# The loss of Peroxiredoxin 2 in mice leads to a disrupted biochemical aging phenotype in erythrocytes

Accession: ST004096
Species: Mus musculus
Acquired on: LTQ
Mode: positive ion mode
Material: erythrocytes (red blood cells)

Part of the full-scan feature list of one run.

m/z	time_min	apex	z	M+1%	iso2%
409.0	4.16	1.0e4	-	-	-
340.3	4.16	9.2e3	-	-	-
339.1	4.16	9.0e3	-	-	-
812.0	4.16	8.5e3	-	-	-
540.5	4.16	7.7e3	-	-	-
323.3	4.17	2.7e4	-	-	-
215.1	4.17	2.2e4	-	-	-
284.2	4.17	1.9e4	-	-	-
406.3	4.17	1.6e4	-	-	-
308.1	4.17	1.1e4	-	-	-
352.0	4.17	7.2e3	-	-	-
522.9	4.17	6.3e3	-	-	-
255.0	4.18	3.5e4	-	-	-
253.3	4.18	3.3e4	-	-	-
226.2	4.18	2.7e4	-	-	-
326.2	4.19	1.7e4	-	-	-
404.2	4.19	1.3e4	-	-	-
319.2	4.19	8.9e3	-	-	-
502.2	4.19	7.0e3	1	34	-
604.8	4.19	6.9e3	-	-	-
605.8	4.19	6.6e3	-	-	-
411.1	4.19	4.1e4	-	-	-
389.2	4.19	2.7e4	-	-	-
315.1	4.19	2.2e4	-	-	-
388.2	4.19	1.5e4	-	-	-
341.1	4.19	8.3e3	-	-	-
456.1	4.19	6.7e3	-	-	-
390.1	4.20	5.4e4	-	-	-
374.2	4.20	9.3e3	-	-	-
367.3	4.20	9.1e3	-	-	-
603.9	4.20	7.5e3	-	-	-
400.3	4.20	7.1e3	-	-	-
360.0	4.20	6.4e3	-	-	-
457.1	4.20	8.4e3	-	-	-
666.8	4.20	7.5e3	-	-	-
593.0	4.21	4.9e4	1	36	-
630.9	4.21	1.4e4	-	-	-
376.1	4.21	9.1e3	-	-	-
415.2	4.21	9.1e3	-	-	-
672.8	4.21	7.7e3	-	-	-
428.8	4.21	7.5e3	-	-	-
687.2	4.21	7.3e3	-	-	-
357.4	4.21	7.3e3	-	-	-
363.2	4.21	7.2e3	-	-	-
657.0	4.21	6.8e3	-	-	-
520.1	4.21	6.7e3	-	-	-
373.1	4.22	2.9e4	-	-	-
671.4	4.22	2.7e4	-	-	-
670.1	4.22	2.0e4	-	-	-
475.5	4.22	7.7e3	-	-	-
650.2	4.22	1.0e4	-	-	-
466.2	4.22	8.1e3	-	-	-
275.4	4.22	7.9e3	-	-	-
811.1	4.23	9.3e3	-	-	-
402.2	4.23	9.0e3	-	-	-
464.2	4.23	6.8e3	-	-	-
678.8	4.23	6.6e3	1	64	-
162.1	4.24	1.8e4	-	-	-
275.1	4.24	7.6e3	-	-	-
377.2	4.24	6.8e3	-	-	-
294.4	4.25	8.4e3	-	-	-
365.2	4.25	8.2e3	-	-	-
312.3	4.25	9.1e3	-	-	-
345.1	4.25	8.2e3	-	-	-
336.3	4.25	7.9e3	-	-	-
412.6	4.26	1.4e4	-	-	-
479.0	4.26	8.8e3	-	-	-
328.0	4.27	9.0e3	-	-	-
381.3	4.27	6.6e3	-	-	-
157.1	4.27	3.7e4	-	-	-
521.1	4.27	1.0e4	-	-	-
522.2	4.27	6.8e3	-	-	-
390.1	4.28	4.1e4	-	-	-
226.0	4.28	2.9e4	-	-	-
355.1	4.28	2.2e4	-	-	-
294.1	4.28	1.6e4	-	-	-
388.1	4.28	1.3e4	-	-	-
389.1	4.28	1.2e4	-	-	-
408.3	4.28	1.1e4	-	-	-
450.1	4.28	1.0e4	-	-	-
664.2	4.28	7.5e3	1	46	-
405.9	4.28	7.3e3	-	-	-
360.3	4.28	6.4e3	-	-	-
372.2	4.29	1.8e4	-	-	-
805.5	4.29	7.4e3	-	-	-
482.5	4.29	7.3e3	-	-	-
439.1	4.29	7.1e3	-	-	-
411.7	4.29	3.6e4	-	-	-
315.1	4.29	2.4e4	-	-	-
346.1	4.29	9.4e3	-	-	-
483.7	4.29	7.1e3	1	38	-
190.1	4.30	3.0e4	-	-	-
410.3	4.30	2.3e4	-	-	-
353.3	4.30	7.2e3	-	-	-
345.1	4.31	1.2e4	-	-	-
376.1	4.31	1.0e4	-	-	-
405.1	4.32	8.2e3	-	-	-
422.1	4.32	1.7e4	-	-	-
425.2	4.32	9.2e3	-	-	-
352.5	4.32	6.3e3	-	-	-
427.1	4.33	1.3e4	-	-	-
423.2	4.33	1.1e4	-	-	-
404.3	4.33	6.8e3	-	-	-
428.1	4.33	6.7e3	-	-	-
410.8	4.34	2.2e4	-	-	-
314.2	4.34	2.0e4	-	-	-
117.2	4.34	1.5e4	-	-	-
361.9	4.35	1.7e4	-	-	-
448.2	4.35	1.1e4	-	-	-
348.1	4.35	9.3e3	-	-	-
363.0	4.35	9.1e3	-	-	-
445.3	4.35	8.4e3	-	-	-
537.9	4.36	8.4e3	-	-	-
477.4	4.36	6.3e3	-	-	-
138.2	4.38	1.6e4	-	-	-
339.2	4.38	1.0e4	-	-	-
610.1	4.38	6.2e3	-	-	-
664.2	4.39	1.1e4	-	-	-
665.2	4.39	7.6e3	1	38	-
134.2	4.40	1.8e4	-	-	-
408.9	4.40	1.0e4	-	-	-
353.5	4.40	8.5e3	-	-	-
106.2	4.40	6.2e3	-	-	-
454.1	4.40	2.7e4	-	-	-
275.2	4.40	9.6e3	-	-	-
618.3	4.41	1.3e4	1	42	25
381.6	4.41	1.1e4	-	-	-
406.2	4.41	8.7e3	-	-	-
382.2	4.42	5.5e4	-	-	-
387.2	4.42	2.9e4	-	-	-
412.2	4.42	1.7e4	-	-	-
338.1	4.42	3.5e4	-	-	-
281.1	4.42	3.1e4	-	-	-
366.1	4.42	7.2e3	-	-	-
175.0	4.43	5.2e4	-	-	-
231.0	4.44	5.1e4	-	-	-
486.3	4.44	1.2e4	1	44	-
483.1	4.44	8.3e3	-	-	-
482.0	4.44	7.1e3	-	-	-
344.1	4.44	1.4e4	-	-	-
538.2	4.44	8.1e3	-	-	-
342.3	4.44	7.5e3	-	-	-
484.1	4.44	7.3e3	-	-	-
433.4	4.44	6.3e3	-	-	-
108.2	4.44	6.1e3	-	-	-
465.2	4.45	1.3e4	-	-	-
466.1	4.45	6.8e3	-	-	-
431.3	4.46	2.7e4	-	-	-
503.9	4.46	1.4e4	-	-	-
408.5	4.46	1.3e4	-	-	-
455.2	4.46	1.1e4	-	-	-
453.2	4.46	6.3e3	-	-	-
456.2	4.47	1.7e4	-	-	-
126.2	4.47	9.6e3	-	-	-
347.2	4.47	9.3e3	-	-	-
414.3	4.47	8.8e3	-	-	-
148.3	4.47	2.8e4	-	-	-
264.1	4.47	1.3e4	-	-	-
504.2	4.47	1.2e4	-	-	-
429.1	4.47	6.6e3	-	-	-
810.9	4.48	1.9e4	1	69	-
358.2	4.48	8.1e3	-	-	-
220.0	4.49	4.3e4	-	-	-
470.2	4.49	4.2e4	1	21	15
192.0	4.49	4.2e4	-	-	-
225.1	4.49	2.4e4	-	-	-
115.2	4.49	1.8e4	-	-	-
142.3	4.49	1.0e4	-	-	-
523.2	4.49	8.6e3	-	-	-
457.2	4.49	7.3e3	-	-	-
521.2	4.49	6.3e3	-	-	-
165.0	4.49	4.0e4	-	-	-
249.1	4.49	1.7e4	-	-	-
475.3	4.49	1.7e4	-	-	-
105.1	4.49	1.2e4	-	-	-
403.2	4.49	1.1e4	-	-	-
349.1	4.49	7.0e3	-	-	-
622.4	4.49	6.7e3	1	56	-
540.1	4.49	6.6e3	-	-	-
404.1	4.50	2.8e4	-	-	-
409.2	4.50	2.1e4	-	-	-
405.1	4.50	1.7e4	-	-	-
408.1	4.50	1.5e4	-	-	-
434.7	4.50	6.4e3	-	-	-
403.8	4.51	2.6e4	-	-	-
319.0	4.51	8.3e3	-	-	-
503.3	4.51	7.1e3	-	-	-
412.8	4.52	1.5e4	-	-	-
334.0	4.52	7.9e3	-	-	-
526.0	4.52	6.5e3	-	-	-
514.2	4.52	1.9e4	1	29	-
399.3	4.52	8.1e3	-	-	-
519.3	4.52	7.7e3	1	53	-
366.1	4.52	6.8e3	-	-	-
270.1	4.53	3.0e4	-	-	-
372.2	4.53	1.1e4	-	-	-
444.9	4.53	6.5e3	-	-	-
214.2	4.54	4.0e4	-	-	-
411.4	4.54	3.6e4	-	-	-
236.1	4.54	3.4e4	-	-	-
384.2	4.54	1.7e4	-	-	-
306.1	4.54	1.2e4	-	-	-
318.1	4.55	9.7e3	-	-	-
578.3	4.55	6.7e3	-	-	-
377.0	4.55	6.2e3	-	-	-
425.5	4.56	1.1e4	-	-	-
812.8	4.56	6.7e3	-	-	-
550.8	4.56	6.3e3	-	-	-
177.0	4.57	4.2e4	-	-	-
434.2	4.57	1.0e4	-	-	-
439.1	4.57	7.5e3	-	-	-
267.3	4.57	4.0e4	-	-	-
433.3	4.57	1.2e4	-	-	-
624.9	4.57	6.8e3	-	-	-
208.1	4.58	4.4e4	-	-	-
233.2	4.58	4.0e4	-	-	-
329.3	4.58	3.1e4	-	-	-
432.3	4.58	9.5e3	-	-	-
476.4	4.58	6.9e3	-	-	-
534.2	4.58	6.5e3	1	39	-
373.1	4.59	4.9e4	-	-	-
374.1	4.59	2.6e4	-	-	-
334.2	4.59	1.5e4	-	-	-
457.0	4.59	1.4e4	-	-	-
412.5	4.59	1.3e4	-	-	-
456.1	4.59	1.0e4	-	-	-
484.0	4.59	8.7e3	-	-	-
364.3	4.59	7.4e3	-	-	-
435.2	4.59	7.0e3	-	-	-
460.2	4.59	7.0e3	-	-	-
461.6	4.59	6.7e3	-	-	-
372.2	4.60	2.8e4	-	-	-
465.2	4.60	2.1e4	-	-	-
371.2	4.60	1.7e4	-	-	-
466.1	4.60	1.3e4	-	-	-
222.3	4.60	1.2e4	-	-	-
461.0	4.60	1.2e4	-	-	-
598.2	4.60	1.1e4	-	-	-
467.1	4.60	1.1e4	-	-	-
458.1	4.60	1.0e4	-	-	-
463.6	4.60	1.0e4	-	-	-
760.6	4.60	7.7e3	-	-	-
468.9	4.60	7.5e3	-	-	-
482.4	4.60	7.5e3	-	-	-
611.9	4.60	6.9e3	-	-	-
762.0	4.60	6.6e3	-	-	-
452.2	4.60	6.5e3	-	-	-
601.5	4.60	6.5e3	-	-	-
312.2	4.61	1.5e4	-	-	-
386.1	4.61	8.1e3	-	-	-
567.1	4.61	7.6e3	-	-	-
632.1	4.61	6.2e3	-	-	-
316.1	4.62	4.6e4	-	-	-
334.0	4.62	4.1e4	-	-	-
338.2	4.62	3.5e4	-	-	-
317.2	4.62	2.3e4	-	-	-
339.2	4.62	1.8e4	-	-	-
810.7	4.62	1.6e4	-	-	-
322.2	4.62	1.5e4	-	-	-
347.2	4.62	1.4e4	-	-	-
425.2	4.62	9.9e3	-	-	-
154.1	4.62	9.7e3	-	-	-
645.2	4.62	8.2e3	-	-	-
498.8	4.62	6.4e3	-	-	-
336.2	4.62	5.5e4	-	-	-
315.2	4.62	5.5e4	-	-	-
337.2	4.62	3.7e4	-	-	-
269.2	4.62	3.5e4	-	-	-
144.2	4.62	1.1e4	-	-	-
399.2	4.62	1.1e4	-	-	-
348.1	4.62	9.3e3	-	-	-
540.7	4.62	6.2e3	1	54	-
409.7	4.63	1.6e4	-	-	-
266.1	4.63	1.2e4	-	-	-
207.0	4.64	4.6e4	-	-	-
352.1	4.64	1.7e4	-	-	-
403.3	4.64	1.4e4	-	-	-
318.1	4.64	1.3e4	-	-	-
369.2	4.64	1.0e4	-	-	-
505.1	4.64	7.8e3	-	-	-
428.1	4.64	7.2e3	-	-	-
156.2	4.64	1.1e4	-	-	-
116.2	4.65	1.7e4	-	-	-
404.2	4.65	1.4e4	-	-	-
459.0	4.65	1.1e4	-	-	-
353.2	4.65	8.3e3	-	-	-
380.7	4.65	8.1e3	-	-	-
433.5	4.65	7.5e3	-	-	-
566.0	4.65	7.4e3	-	-	-
174.2	4.66	4.5e4	-	-	-
462.4	4.66	8.1e3	1	45	-
805.7	4.66	6.2e3	-	-	-
444.4	4.67	8.2e3	-	-	-
241.0	4.67	4.9e4	-	-	-
400.3	4.67	1.1e4	-	-	-
245.1	4.68	4.6e4	-	-	-
240.0	4.68	4.1e4	-	-	-
412.4	4.69	1.8e4	-	-	-
357.2	4.69	1.0e4	-	-	-
415.3	4.69	9.8e3	-	-	-
504.3	4.69	6.8e3	-	-	-
503.3	4.69	6.5e3	-	-	-
535.2	4.69	6.4e3	-	-	-
360.2	4.69	1.3e4	-	-	-
356.2	4.69	8.8e3	-	-	-
367.2	4.69	8.0e3	-	-	-
672.1	4.69	7.2e3	-	-	-
476.4	4.69	6.8e3	1	47	-
508.9	4.69	6.5e3	-	-	-
410.4	4.70	2.2e4	-	-	-
296.0	4.70	1.5e4	-	-	-
405.2	4.70	1.2e4	-	-	-
379.1	4.70	8.1e3	-	-	-
343.2	4.71	2.0e4	-	-	-
341.1	4.71	1.2e4	-	-	-
337.0	4.71	1.0e4	-	-	-
365.3	4.71	8.9e3	-	-	-
621.4	4.71	6.8e3	-	-	-
453.1	4.72	1.2e4	-	-	-
364.2	4.72	9.8e3	-	-	-
305.5	4.72	7.7e3	-	-	-
445.3	4.72	3.2e4	1	42	-
548.2	4.72	1.7e4	1	34	-
576.6	4.72	7.7e3	-	-	-
644.3	4.73	6.9e3	-	-	-
362.2	4.74	8.5e3	-	-	-
473.4	4.74	6.7e3	-	-	-
522.1	4.74	6.6e3	-	-	-
489.3	4.74	4.5e4	1	33	10
467.0	4.74	1.5e4	1	37	-
433.5	4.74	6.7e3	-	-	-
620.3	4.75	1.4e4	-	-	-
592.2	4.75	6.9e3	-	-	-
429.3	4.75	6.3e3	-	-	-
380.1	4.76	7.4e3	-	-	-
533.3	4.77	2.9e4	1	41	-
810.5	4.77	1.1e4	-	-	-
379.1	4.77	8.1e3	-	-	-
307.1	4.77	4.2e4	-	-	-
308.2	4.77	2.3e4	-	-	-
550.3	4.77	7.6e3	-	-	-
315.2	4.78	4.3e4	-	-	-
189.1	4.78	2.5e4	-	-	-
193.2	4.78	2.3e4	-	-	-
577.4	4.78	1.2e4	-	-	-
572.2	4.79	3.1e4	1	41	-
159.1	4.79	2.6e4	-	-	-
649.2	4.79	1.4e4	-	-	-
564.1	4.79	1.2e4	-	-	-
664.9	4.79	9.2e3	1	60	-
673.2	4.79	6.9e3	-	-	-
438.0	4.79	6.6e3	-	-	-
303.0	4.79	1.7e4	-	-	-
660.1	4.79	1.1e4	1	51	-
666.5	4.79	1.1e4	-	-	-
586.0	4.79	8.5e3	-	-	-
573.1	4.79	7.8e3	-	-	-
266.2	4.80	3.3e4	-	-	-
691.6	4.80	1.3e4	-	-	-
586.5	4.80	8.6e3	-	-	-
510.3	4.80	7.3e3	-	-	-
430.3	4.80	6.9e3	-	-	-
570.5	4.80	6.7e3	-	-	-
595.8	4.80	6.6e3	-	-	-
525.2	4.80	6.5e3	-	-	-
644.1	4.81	4.8e4	-	-	-
642.8	4.81	3.6e4	-	-	-
683.3	4.81	2.3e4	-	-	-
571.5	4.81	1.7e4	-	-	-
412.7	4.81	1.6e4	-	-	-
708.4	4.81	1.4e4	-	-	-
682.1	4.81	1.2e4	-	-	-
342.1	4.81	1.0e4	-	-	-
706.0	4.81	7.5e3	-	-	-
513.2	4.81	7.4e3	-	-	-
698.0	4.81	7.1e3	-	-	-
645.0	4.81	4.4e4	-	-	-
637.5	4.81	2.0e4	1	66	-
602.5	4.81	1.0e4	-	-	-
632.6	4.81	8.2e3	-	-	-
700.1	4.81	8.0e3	-	-	-
621.4	4.81	7.7e3	-	-	-
563.5	4.81	7.2e3	-	-	-
593.5	4.82	1.4e4	-	-	-
608.3	4.82	1.3e4	-	-	-
635.2	4.82	9.9e3	1	35	-
622.5	4.82	7.5e3	-	-	-
600.8	4.82	7.3e3	-	-	-
476.2	4.82	6.3e3	-	-	-
300.1	4.83	5.1e4	-	-	-
632.1	4.83	1.1e4	-	-	-
726.2	4.83	6.8e3	-	-	-
282.2	4.83	3.6e4	-	-	-
447.3	4.83	1.7e4	-	-	-
642.3	4.83	9.0e3	-	-	-
623.9	4.83	6.3e3	-	-	-
574.4	4.84	1.2e4	-	-	-
631.5	4.84	1.2e4	-	-	-
547.1	4.84	1.0e4	-	-	-
811.5	4.84	9.6e3	-	-	-
